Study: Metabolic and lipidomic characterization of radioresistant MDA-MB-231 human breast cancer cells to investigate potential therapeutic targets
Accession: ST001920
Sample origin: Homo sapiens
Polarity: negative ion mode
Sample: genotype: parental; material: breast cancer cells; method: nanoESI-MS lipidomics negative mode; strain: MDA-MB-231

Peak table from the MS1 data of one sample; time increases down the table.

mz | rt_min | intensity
791.3 | 1.20 | 2.0e3
811.7 | 1.20 | 1.8e3
589.0 | 1.20 | 3.7e3
748.6 | 1.20 | 3.5e3
510.3 | 1.20 | 3.3e3
621.1 | 1.20 | 2.2e3
577.9 | 1.20 | 3.7e3
607.3 | 1.20 | 3.5e3
835.8 | 1.20 | 2.9e3
1040.6 | 1.20 | 2.6e3
619.1 | 1.20 | 2.4e3
790.8 | 1.20 | 2.3e3
792.6 | 1.20 | 2.3e3
804.5 | 1.20 | 2.1e3
777.6 | 1.20 | 1.8e3
635.9 | 1.20 | 1.8e3
766.6 | 1.20 | 1.8e3
887.6 | 1.20 | 4.9e3
580.3 | 1.20 | 3.3e3
632.1 | 1.20 | 2.6e3
834.4 | 1.20 | 2.6e3
580.6 | 1.20 | 2.6e3
615.6 | 1.20 | 2.5e3
601.3 | 1.20 | 2.2e3
1012.5 | 1.20 | 1.9e3
777.5 | 1.20 | 1.9e3
511.1 | 1.21 | 4.5e3
615.2 | 1.21 | 2.3e3
844.5 | 1.21 | 2.0e3
642.3 | 1.21 | 1.8e3
536.0 | 1.21 | 4.4e3
836.5 | 1.21 | 3.7e3
588.4 | 1.21 | 3.4e3
587.7 | 1.21 | 3.2e3
1038.6 | 1.21 | 2.4e3
630.1 | 1.21 | 2.0e3
816.5 | 1.21 | 2.0e3
811.2 | 1.21 | 1.9e3
863.8 | 1.21 | 4.1e3
718.6 | 1.21 | 3.8e3
595.7 | 1.21 | 3.1e3
1062.7 | 1.21 | 2.4e3
883.8 | 1.21 | 2.4e3
830.4 | 1.21 | 2.3e3
591.5 | 1.21 | 2.1e3
555.0 | 1.21 | 1.8e3
835.6 | 1.21 | 4.3e3
579.0 | 1.21 | 2.9e3
551.3 | 1.21 | 2.8e3
778.3 | 1.21 | 2.4e3
598.3 | 1.21 | 2.4e3
819.4 | 1.21 | 2.2e3
592.7 | 1.21 | 2.2e3
812.5 | 1.21 | 2.1e3
549.2 | 1.21 | 2.1e3
523.3 | 1.21 | 2.0e3
623.2 | 1.21 | 1.9e3
805.5 | 1.21 | 3.2e3
567.5 | 1.21 | 3.1e3
570.3 | 1.21 | 2.4e3
634.3 | 1.21 | 2.3e3
593.2 | 1.22 | 2.9e3
776.6 | 1.22 | 2.6e3
744.6 | 1.22 | 2.1e3
805.8 | 1.22 | 2.0e3
1039.7 | 1.22 | 1.9e3
764.5 | 1.22 | 1.9e3
783.5 | 1.22 | 1.9e3
1014.5 | 1.22 | 1.9e3
618.1 | 1.22 | 3.1e3
833.5 | 1.22 | 2.6e3
533.2 | 1.22 | 2.4e3
762.7 | 1.22 | 2.4e3
508.3 | 1.22 | 2.1e3
864.6 | 1.22 | 3.2e3
722.6 | 1.22 | 2.7e3
792.5 | 1.22 | 2.7e3
624.3 | 1.22 | 2.2e3
816.4 | 1.22 | 2.2e3
1066.6 | 1.22 | 2.1e3
693.5 | 1.22 | 2.0e3
553.2 | 1.22 | 2.0e3
592.2 | 1.22 | 4.5e3
612.3 | 1.22 | 4.4e3
590.5 | 1.22 | 3.1e3
624.1 | 1.22 | 2.2e3
883.5 | 1.22 | 2.0e3
761.4 | 1.23 | 4.9e3
790.5 | 1.23 | 3.8e3
596.8 | 1.23 | 2.8e3
577.5 | 1.23 | 2.8e3
831.8 | 1.23 | 2.4e3
789.9 | 1.23 | 2.2e3
749.6 | 1.23 | 2.0e3
637.3 | 1.23 | 1.9e3
552.1 | 1.23 | 3.4e3
761.7 | 1.23 | 3.2e3
809.5 | 1.23 | 2.9e3
1067.4 | 1.23 | 2.7e3
722.6 | 1.23 | 2.4e3
